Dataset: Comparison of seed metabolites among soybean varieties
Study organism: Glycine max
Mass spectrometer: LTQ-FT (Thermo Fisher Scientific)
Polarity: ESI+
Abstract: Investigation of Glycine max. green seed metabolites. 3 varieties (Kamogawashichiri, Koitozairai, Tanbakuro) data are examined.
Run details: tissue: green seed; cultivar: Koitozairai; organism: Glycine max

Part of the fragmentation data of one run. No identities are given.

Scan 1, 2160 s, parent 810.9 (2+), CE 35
mass/charge	Rel. Int.
666.2	13
680.1	59
681.2	8
722.4	9
736.7	100
737.6	20
788.0	10
1065.5	8
1164.6	16
1165.6	10

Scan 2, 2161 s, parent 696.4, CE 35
mass/charge	Rel. Int.
245.4	14
262.3	52
263.4	15
337.4	22
355.2	56
499.4	80
516.7	100
534.5	18
597.7	14
661.3	33

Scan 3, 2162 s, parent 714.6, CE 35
mass/charge	Rel. Int.
516.5	3
534.4	15
552.3	2
573.5	16
574.6	6
696.4	100

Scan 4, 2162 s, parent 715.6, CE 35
mass/charge	Rel. Int.
534.4	17
535.6	5
552.1	4
573.5	16
574.6	8
575.5	4
696.4	100
697.5	31

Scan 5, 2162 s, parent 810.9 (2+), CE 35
mass/charge	Rel. Int.
665.9	15
679.9	35
680.6	39
722.7	18
736.7	100
737.5	12
788.1	17
1164.6	18
1165.6	13
1221.6	10

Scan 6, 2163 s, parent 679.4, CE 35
mass/charge	Rel. Int.
263.4	40
337.3	66
355.2	99
363.2	10
499.2	100
516.2	10
517.7	18
537.5	9
645.7	9
661.2	84

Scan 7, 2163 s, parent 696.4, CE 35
mass/charge	Rel. Int.
245.2	13
262.4	50
263.3	13
337.3	14
355.1	19
499.4	57
516.6	100
518.6	17
597.6	21
661.3	20

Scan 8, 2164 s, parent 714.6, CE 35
mass/charge	Rel. Int.
516.6	3
534.4	16
552.1	2
573.5	17
574.6	6
696.4	100

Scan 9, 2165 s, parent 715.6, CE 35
mass/charge	Rel. Int.
516.5	2
534.5	16
535.4	6
552.1	5
573.6	18
574.5	7
575.5	5
696.4	100
697.5	35

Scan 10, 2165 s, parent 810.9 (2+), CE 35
mass/charge	Rel. Int.
666.1	17
680.1	59
681.1	12
722.6	17
736.6	100
737.6	19
788.6	9
1065.5	11
1164.6	19
1165.7	12

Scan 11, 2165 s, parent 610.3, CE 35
mass/charge	Rel. Int.
195.2	13
365.2	12
368.3	12
397.3	98
398.3	25
436.3	12
448.3	100
449.3	29
577.3	24
590.4	9

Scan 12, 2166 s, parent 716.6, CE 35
mass/charge	Rel. Int.
534.4	11
535.4	17
553.1	3
573.5	44
574.5	18
575.5	12
576.6	5
696.4	62
697.4	100
698.5	17

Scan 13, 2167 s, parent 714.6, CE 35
mass/charge	Rel. Int.
516.5	3
534.4	17
552.1	3
573.5	20
574.6	5
696.4	100

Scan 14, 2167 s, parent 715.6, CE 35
mass/charge	Rel. Int.
516.5	2
534.4	18
535.5	5
552.3	4
573.5	17
574.5	6
575.6	4
696.4	100
697.4	31

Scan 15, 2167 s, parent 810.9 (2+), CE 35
mass/charge	Rel. Int.
666.2	23
680.1	62
681.2	11
722.7	21
736.7	100
737.5	17
788.2	16
793.2	10
1164.5	17
1165.6	14

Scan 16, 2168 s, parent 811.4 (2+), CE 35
mass/charge	Rel. Int.
666.2	20
680.1	66
681.1	14
722.6	20
736.4	75
737.2	100
787.9	13
788.6	14
1164.6	21
1165.6	12

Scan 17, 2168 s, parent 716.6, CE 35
mass/charge	Rel. Int.
534.4	11
535.4	14
552.1	4
573.5	40
574.5	19
575.5	13
576.6	4
696.4	49
697.4	100
698.5	17

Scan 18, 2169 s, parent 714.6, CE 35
mass/charge	Rel. Int.
516.6	2
534.4	15
573.5	19
574.6	8
696.4	100

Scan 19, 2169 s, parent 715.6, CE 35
mass/charge	Rel. Int.
534.4	15
535.5	5
552.3	4
573.5	18
574.5	7
575.6	4
696.4	100
697.5	31

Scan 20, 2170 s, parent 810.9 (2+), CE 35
mass/charge	Rel. Int.
666.2	22
680.1	91
681.2	18
722.6	28
736.4	80
737.2	100
788.2	29
1164.7	32
1165.7	15
1221.6	13

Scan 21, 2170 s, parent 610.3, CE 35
mass/charge	Rel. Int.
195.2	13
365.3	13
368.3	11
397.3	100
398.3	31
436.3	15
448.3	94
449.3	25
577.3	28
590.4	9

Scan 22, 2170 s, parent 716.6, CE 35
mass/charge	Rel. Int.
534.4	11
535.4	18
553.1	5
573.5	46
574.5	20
575.5	17
576.6	4
696.6	56
697.4	100
698.5	25

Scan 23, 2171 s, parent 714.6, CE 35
mass/charge	Rel. Int.
516.5	3
534.4	19
552.1	3
573.5	18
574.5	8
696.4	100

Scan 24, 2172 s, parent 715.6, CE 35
mass/charge	Rel. Int.
534.4	16
535.5	4
552.1	4
573.4	19
574.5	8
575.5	4
696.4	100
697.4	33

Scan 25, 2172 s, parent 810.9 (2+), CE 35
mass/charge	Rel. Int.
666.1	17
680.1	60
681.1	16
736.6	100
737.6	21
787.9	10
788.7	10
793.3	9
1164.6	18
1165.6	11

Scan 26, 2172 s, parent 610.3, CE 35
mass/charge	Rel. Int.
195.1	16
365.2	15
368.2	14
396.7	15
397.3	100
398.3	24
436.2	12
448.3	97
449.3	26
577.4	23

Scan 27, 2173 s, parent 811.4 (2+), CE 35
mass/charge	Rel. Int.
666.2	24
680.1	77
681.1	20
722.6	24
736.4	85
737.1	100
787.9	17
788.8	21
1164.6	26
1165.6	17

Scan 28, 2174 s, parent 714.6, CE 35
mass/charge	Rel. Int.
534.4	17
552.1	2
573.4	17
574.6	6
696.4	100

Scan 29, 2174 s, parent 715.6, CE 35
mass/charge	Rel. Int.
534.4	16
535.6	5
552.1	4
573.5	19
574.5	7
575.6	5
696.4	100
697.4	33

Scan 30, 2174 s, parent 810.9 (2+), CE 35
mass/charge	Rel. Int.
666.2	17
680.1	62
681.0	10
722.4	12
723.3	11
736.7	100
737.6	17
788.3	19
1164.6	21
1165.6	10

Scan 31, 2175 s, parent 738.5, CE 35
mass/charge	Rel. Int.
597.5	100
598.5	42

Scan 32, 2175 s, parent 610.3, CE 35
mass/charge	Rel. Int.
195.2	14
365.3	11
368.3	11
396.6	14
397.3	100
398.3	26
436.2	15
448.3	93
449.4	27
577.3	23

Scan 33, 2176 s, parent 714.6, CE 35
mass/charge	Rel. Int.
516.5	2
534.4	14
552.2	2
573.4	18
574.6	6
696.4	100

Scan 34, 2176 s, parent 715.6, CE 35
mass/charge	Rel. Int.
534.5	17
535.5	5
552.2	3
573.5	16
574.5	7
575.6	4
696.4	100
697.5	31

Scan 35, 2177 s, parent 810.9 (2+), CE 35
mass/charge	Rel. Int.
666.6	9
680.2	57
681.1	13
722.7	14
727.9	8
736.7	100
737.7	15
788.1	17
1164.7	16
1165.6	9

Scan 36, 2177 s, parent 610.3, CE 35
mass/charge	Rel. Int.
195.1	16
365.3	12
368.4	11
397.3	90
398.3	26
436.3	13
448.3	100
449.3	21
577.3	21
590.4	10

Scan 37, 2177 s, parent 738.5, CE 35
mass/charge	Rel. Int.
597.5	100
598.5	34
721.0	2

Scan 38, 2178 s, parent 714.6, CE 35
mass/charge	Rel. Int.
516.6	3
534.4	17
552.1	3
573.5	20
574.6	7
696.4	100

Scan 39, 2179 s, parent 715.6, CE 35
mass/charge	Rel. Int.
534.4	16
535.4	5
552.1	4
573.5	20
574.5	7
575.6	5
696.4	100
697.5	32

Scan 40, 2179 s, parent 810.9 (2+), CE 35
mass/charge	Rel. Int.
666.2	27
680.1	96
681.1	30
722.6	30
736.3	100
737.1	87
788.1	31
1065.5	17
1164.6	39
1165.7	22

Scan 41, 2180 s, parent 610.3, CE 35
mass/charge	Rel. Int.
195.1	16
365.1	13
368.3	10
396.5	11
397.3	91
398.4	24
436.2	14
448.3	100
449.3	20
577.4	26

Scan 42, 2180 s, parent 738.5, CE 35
mass/charge	Rel. Int.
597.5	100
598.6	41
625.8	2

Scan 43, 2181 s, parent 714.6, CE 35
mass/charge	Rel. Int.
516.6	2
534.5	16
552.2	2
573.5	21
574.5	7
696.4	100

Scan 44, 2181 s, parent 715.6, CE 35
mass/charge	Rel. Int.
534.5	17
535.4	7
552.1	4
573.5	20
574.5	6
575.6	5
696.4	100
697.5	31

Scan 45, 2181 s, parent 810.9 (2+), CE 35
mass/charge	Rel. Int.
666.2	16
680.1	52
681.1	11
722.7	14
736.7	100
737.6	20
787.9	11
793.6	11
1164.6	18
1165.7	11

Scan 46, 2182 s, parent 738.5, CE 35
mass/charge	Rel. Int.
597.5	100
598.6	41

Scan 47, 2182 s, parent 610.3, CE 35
mass/charge	Rel. Int.
195.1	13
365.3	12
368.3	9
397.2	100
398.3	24
436.2	14
448.3	94
449.3	26
577.4	24
578.4	10

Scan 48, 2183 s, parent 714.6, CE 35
mass/charge	Rel. Int.
516.5	3
534.4	16
552.3	2
573.5	22
574.4	7
696.4	100

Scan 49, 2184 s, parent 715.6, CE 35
mass/charge	Rel. Int.
534.4	14
535.5	5
552.1	5
573.5	19
574.5	9
575.6	5
696.4	100
697.5	34

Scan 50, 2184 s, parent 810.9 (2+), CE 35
mass/charge	Rel. Int.
665.9	19
666.6	21
680.1	100
723.1	20
736.4	94
737.1	93
788.2	26
1164.6	32
1165.6	21
1221.6	17

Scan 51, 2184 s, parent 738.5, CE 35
mass/charge	Rel. Int.
597.5	100
598.6	36

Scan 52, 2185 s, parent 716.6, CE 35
mass/charge	Rel. Int.
534.5	14
535.5	14
552.1	4
573.5	51
574.6	19
575.5	15
576.6	4
696.4	58
697.4	100
698.4	17

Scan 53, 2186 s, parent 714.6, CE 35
mass/charge	Rel. Int.
516.6	2
534.5	17
552.1	2
573.5	19
574.6	7
696.4	100

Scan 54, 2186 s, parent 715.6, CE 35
mass/charge	Rel. Int.
534.4	16
535.4	6
552.1	5
573.5	19
574.5	9
575.6	5
696.4	100
697.4	36

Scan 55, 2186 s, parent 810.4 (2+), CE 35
mass/charge	Rel. Int.
666.2	19
679.8	37
680.6	35
722.6	14
736.7	100
737.5	19
788.2	14
1065.5	9
1164.6	20
1165.6	11

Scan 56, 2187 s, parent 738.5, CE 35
mass/charge	Rel. Int.
597.5	100
598.6	42

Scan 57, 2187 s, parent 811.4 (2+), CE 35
mass/charge	Rel. Int.
666.6	9
680.1	58
681.0	13
722.7	16
736.7	100
737.6	22
788.2	20
1065.6	9
1164.6	19
1165.6	11

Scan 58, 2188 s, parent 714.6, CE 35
mass/charge	Rel. Int.
516.6	4
534.4	17
573.5	21
574.5	7
696.4	100

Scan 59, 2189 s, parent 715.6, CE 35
mass/charge	Rel. Int.
516.6	2
534.4	17
535.5	6
552.1	4
573.5	23
574.5	6
575.5	6
696.4	100
697.4	39

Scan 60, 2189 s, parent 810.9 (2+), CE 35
mass/charge	Rel. Int.
666.1	18
680.1	58
681.1	10
722.4	11
736.7	100
737.6	19
788.6	11
1164.6	21
1165.6	10
1221.7	12

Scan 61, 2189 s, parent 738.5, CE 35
mass/charge	Rel. Int.
597.5	100
598.5	37

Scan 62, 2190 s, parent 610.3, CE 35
mass/charge	Rel. Int.
195.1	22
365.3	11
368.1	14
396.6	10
397.3	97
398.2	24
436.3	15
448.2	100
449.2	23
577.3	24

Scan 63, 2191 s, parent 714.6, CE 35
mass/charge	Rel. Int.
534.5	16
573.5	19
574.5	7
696.4	100

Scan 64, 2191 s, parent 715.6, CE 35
mass/charge	Rel. Int.
516.5	2
534.4	18
535.5	4
552.1	5
573.5	19
574.5	8
575.6	5
696.4	100
697.4	35

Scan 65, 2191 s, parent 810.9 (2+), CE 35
mass/charge	Rel. Int.
665.8	14
680.1	74
681.0	16
722.6	19
736.4	100
737.2	69
788.1	14
1065.6	12
1164.6	27
1165.6	14

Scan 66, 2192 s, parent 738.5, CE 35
mass/charge	Rel. Int.
597.5	100
598.5	29

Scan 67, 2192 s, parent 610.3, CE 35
mass/charge	Rel. Int.
195.1	15
365.3	13
368.3	9
397.3	100
398.3	23
436.2	13
448.3	93
449.2	22
577.3	25
578.3	8

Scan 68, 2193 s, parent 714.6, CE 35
mass/charge	Rel. Int.
516.5	3
534.4	16
552.1	3
573.5	21
574.5	7
696.4	100
697.3	3

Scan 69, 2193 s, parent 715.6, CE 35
mass/charge	Rel. Int.
516.5	2
534.4	16
535.5	6
552.0	4
573.5	24
574.5	9
575.5	5
696.4	100
697.4	34

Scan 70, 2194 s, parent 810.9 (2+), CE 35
mass/charge	Rel. Int.
665.8	17
679.8	52
680.7	52
722.7	21
736.4	100
737.1	76
788.1	23
1164.6	32
1165.7	17
1221.7	15

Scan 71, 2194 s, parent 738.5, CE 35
mass/charge	Rel. Int.
597.5	100
598.6	34

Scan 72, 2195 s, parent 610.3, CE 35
mass/charge	Rel. Int.
195.2	15
365.4	10
368.3	13
397.3	100
398.3	27
436.2	14
448.3	100
449.3	28
577.3	22
578.3	8

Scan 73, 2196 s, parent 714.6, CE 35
mass/charge	Rel. Int.
516.5	2
534.4	17
573.5	23
574.6	7
696.4	100

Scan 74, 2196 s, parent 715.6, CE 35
mass/charge	Rel. Int.
534.5	16
535.4	3
552.2	3
573.5	21
574.6	8
575.6	4
696.4	100
697.5	31

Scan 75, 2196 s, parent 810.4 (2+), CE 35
mass/charge	Rel. Int.
666.6	11
679.9	36
680.6	35
736.7	100
737.6	21
787.8	10
1065.6	9
1164.5	19
1165.6	11
1221.6	9

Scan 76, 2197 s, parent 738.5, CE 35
mass/charge	Rel. Int.
597.5	100
598.5	37

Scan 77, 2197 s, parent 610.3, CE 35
mass/charge	Rel. Int.
195.0	16
365.2	10
368.3	10
397.2	100
398.3	23
436.3	12
448.3	92
449.3	24
577.3	25
578.3	8

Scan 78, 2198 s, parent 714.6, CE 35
mass/charge	Rel. Int.
516.6	2
534.4	16
552.1	2
573.5	24
574.5	8
696.4	100

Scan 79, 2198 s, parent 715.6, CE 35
mass/charge	Rel. Int.
534.4	16
535.4	5
552.1	4
573.5	22
574.5	9
575.6	4
696.4	100
697.4	27

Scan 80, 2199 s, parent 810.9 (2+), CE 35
mass/charge	Rel. Int.
666.1	17
679.9	34
680.6	30
722.7	16
736.7	100
737.6	19
788.2	14
1065.5	10
1164.6	17
1165.6	10

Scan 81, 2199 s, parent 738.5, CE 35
mass/charge	Rel. Int.
597.5	100
598.6	41

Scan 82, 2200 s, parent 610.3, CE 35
mass/charge	Rel. Int.
195.2	13
236.3	8
365.3	15
368.2	10
397.3	100
398.4	27
436.2	15
448.3	87
449.3	23
577.4	25

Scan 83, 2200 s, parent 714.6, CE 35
mass/charge	Rel. Int.
516.6	2
534.6	14
552.2	2
573.5	26
574.5	8
696.4	100

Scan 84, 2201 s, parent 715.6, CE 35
mass/charge	Rel. Int.
534.3	15
535.4	6
552.2	3
573.5	23
574.5	8
575.5	7
696.4	100
697.4	35

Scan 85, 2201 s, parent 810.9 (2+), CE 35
mass/charge	Rel. Int.
666.6	12
679.8	32
680.4	26
681.0	11
722.7	16
736.7	100
737.6	19
788.2	17
1164.6	19
1165.6	11

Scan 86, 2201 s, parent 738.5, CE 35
mass/charge	Rel. Int.
597.5	100
598.6	36

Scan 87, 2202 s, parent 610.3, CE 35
mass/charge	Rel. Int.
195.2	13
365.3	14
368.2	10
396.4	10
397.3	100
398.3	24
436.2	18
448.3	98
449.3	24
577.4	28

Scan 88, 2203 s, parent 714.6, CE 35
mass/charge	Rel. Int.
516.6	2
534.5	16
552.2	2
573.5	23
574.6	8
696.4	100

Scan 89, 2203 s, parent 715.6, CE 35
mass/charge	Rel. Int.
534.4	16
535.5	6
552.1	5
573.5	24
574.4	9
575.6	6
696.4	100
697.4	37

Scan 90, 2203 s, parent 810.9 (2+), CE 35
mass/charge	Rel. Int.
666.1	19
679.9	38
680.5	37
722.4	9
723.1	9
736.6	100
737.6	24
788.2	21
1164.6	20
1165.6	14

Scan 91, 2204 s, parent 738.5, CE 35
mass/charge	Rel. Int.
597.5	100
598.5	41

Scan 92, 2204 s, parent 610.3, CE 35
mass/charge	Rel. Int.
195.1	16
236.3	9
365.2	12
368.2	9
397.3	100
398.3	22
436.2	14
448.3	94
449.3	24
577.3	25

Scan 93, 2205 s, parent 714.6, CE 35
mass/charge	Rel. Int.
516.5	3
534.3	18
552.1	3
573.5	24
574.6	8
696.4	100
697.4	2

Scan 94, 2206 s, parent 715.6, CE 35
mass/charge	Rel. Int.
534.4	17
535.5	5
552.1	5
573.5	24
574.5	9
575.7	5
696.4	100
697.4	34

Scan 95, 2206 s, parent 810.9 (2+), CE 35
mass/charge	Rel. Int.
666.2	20
679.9	43
680.6	34
722.4	11
736.6	100
737.6	20
787.9	11
788.6	11
1164.6	18
1165.6	14

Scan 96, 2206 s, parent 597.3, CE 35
mass/charge	Rel. Int.
335.2	3
337.3	100
338.2	4
561.4	16
579.2	25

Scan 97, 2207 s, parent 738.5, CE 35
mass/charge	Rel. Int.
597.5	100
598.6	35

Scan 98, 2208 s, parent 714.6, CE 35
mass/charge	Rel. Int.
516.6	2
534.4	16
552.2	2
573.5	25
574.5	8
696.4	100

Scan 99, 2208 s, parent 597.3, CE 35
mass/charge	Rel. Int.
335.2	4
337.3	100
338.4	3
561.3	14
579.1	26

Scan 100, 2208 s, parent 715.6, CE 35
mass/charge	Rel. Int.
516.6	2
534.5	16
535.4	5
552.2	4
573.5	23
574.5	10
575.5	5
696.4	100
697.5	34
